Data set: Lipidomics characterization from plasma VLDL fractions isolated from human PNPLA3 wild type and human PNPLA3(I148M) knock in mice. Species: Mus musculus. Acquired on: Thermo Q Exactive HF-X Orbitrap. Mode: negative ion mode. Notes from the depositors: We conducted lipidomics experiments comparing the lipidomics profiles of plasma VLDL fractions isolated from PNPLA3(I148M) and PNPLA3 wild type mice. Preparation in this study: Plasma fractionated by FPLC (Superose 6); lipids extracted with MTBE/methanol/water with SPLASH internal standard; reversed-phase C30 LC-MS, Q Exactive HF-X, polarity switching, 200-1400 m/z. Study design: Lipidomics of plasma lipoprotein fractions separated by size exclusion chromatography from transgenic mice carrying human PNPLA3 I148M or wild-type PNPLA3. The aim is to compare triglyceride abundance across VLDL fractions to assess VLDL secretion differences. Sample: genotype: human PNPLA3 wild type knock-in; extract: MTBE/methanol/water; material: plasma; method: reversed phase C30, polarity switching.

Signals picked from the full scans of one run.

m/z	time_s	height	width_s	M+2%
777.5411	813	9.3e4	9	-
273.1205	813	6.1e4	8	-
602.8534	814	7.1e4	4	-
249.1164	815	1.0e5	5	-
841.5817	815	8.5e4	8	-
253.1448	815	7.0e4	9	-
362.9415	816	8.4e4	61	-
357.1528	816	7.1e4	37	-
285.9092	816	6.7e4	8	-
701.5853	817	7.0e4	11	-
399.9601	818	7.2e4	12	-
748.5302	819	1.8e5	6	-
250.1590	820	9.7e4	44	-
397.3691	820	5.1e4	5	-
228.9052	821	9.2e4	10	-
301.5247	821	6.9e4	16	-
231.0485	821	5.6e4	5	-
249.1191	822	1.0e5	18	-
303.9141	822	8.8e4	21	-
762.6027	822	5.0e4	7	-
248.7296	823	1.0e5	11	-
312.9112	823	8.0e4	7	-
202.9179	823	6.2e4	14	-
642.8074	824	6.4e4	11	-
227.0279	824	6.2e4	7	-
812.5821	825	1.3e5	16	-
358.8994	825	1.1e5	9	-
582.8818	825	9.4e4	24	-
239.9028	825	6.5e4	8	-
467.9481	825	6.2e4	6	-
209.1542	825	5.4e4	10	-
296.9819	826	2.1e5	72	-
722.5141	826	1.7e5	9	-
353.9548	827	1.2e5	20	-
688.9579	827	7.6e4	15	-
472.9359	827	5.4e4	10	-
245.9890	828	5.5e4	7	-
838.5973	829	1.1e5	15	-
403.0931	829	9.1e4	48	-
346.9973	830	9.6e4	31	-
399.9599	830	6.5e4	6	-
829.5813	830	6.3e4	11	-
854.5921	831	6.2e4	8	-
550.8807	831	5.8e4	5	-
757.6474	832	1.8e5	12	-
253.1447	832	7.3e4	17	-
300.0815	832	5.8e4	5	-
887.5663	833	1.2e5	5	-
238.0077	833	9.7e4	12	-
287.0697	833	8.2e4	24	-
590.8972	833	7.0e4	5	-
481.4630	834	5.5e4	12	-
384.9484	835	6.7e4	19	-
362.8759	836	8.7e4	30	-
248.9493	837	2.0e5	23	-
453.4315	837	7.8e4	8	-
203.0600	837	5.2e4	9	-
709.6474	837	8.2e4	11	-
638.8130	837	5.8e4	8	-
415.9262	837	5.6e4	7	-
248.7293	838	1.0e5	4	-
262.9897	838	9.0e4	44	-
245.9890	838	6.1e4	8	-
249.2141	839	8.0e4	7	-
428.1020	839	6.3e4	10	-
946.5803	840	1.1e5	12	-
411.3848	840	7.8e4	53	-
1014.5676	840	7.6e4	9	-
399.9603	840	7.1e4	14	-
285.9088	840	7.0e4	6	-
248.8297	841	1.2e5	58	-
776.6022	842	1.5e5	12	-
640.8105	842	9.1e4	47	-
278.1110	842	7.6e4	28	-
212.9878	842	5.0e4	14	-
231.0485	843	8.8e4	42	-
634.8816	843	7.1e4	10	-
642.8073	845	9.9e4	79	-
756.9457	845	6.9e4	26	-
854.5937	845	8.6e4	7	-
492.8561	845	6.3e4	9	-
726.6460	846	1.3e5	18	-
550.8807	846	8.9e4	22	-
341.1081	846	8.4e4	12	-
799.6119	846	6.5e4	8	-
300.0816	847	1.0e5	148	-
218.0780	847	7.4e4	24	-
552.8772	848	1.5e5	57	-
250.1590	848	1.0e5	16	-
484.9550	849	1.1e5	56	-
941.5550	849	5.8e4	7	-
312.9113	850	9.1e4	20	-
358.8993	850	8.9e4	11	-
793.6303	850	8.1e4	12	-
690.9556	850	7.7e4	24	-
313.0466	850	7.2e4	6	-
216.1178	850	6.5e4	25	-
542.8542	850	6.3e4	11	-
508.8943	850	6.0e4	14	-
573.8911	850	5.3e4	10	-
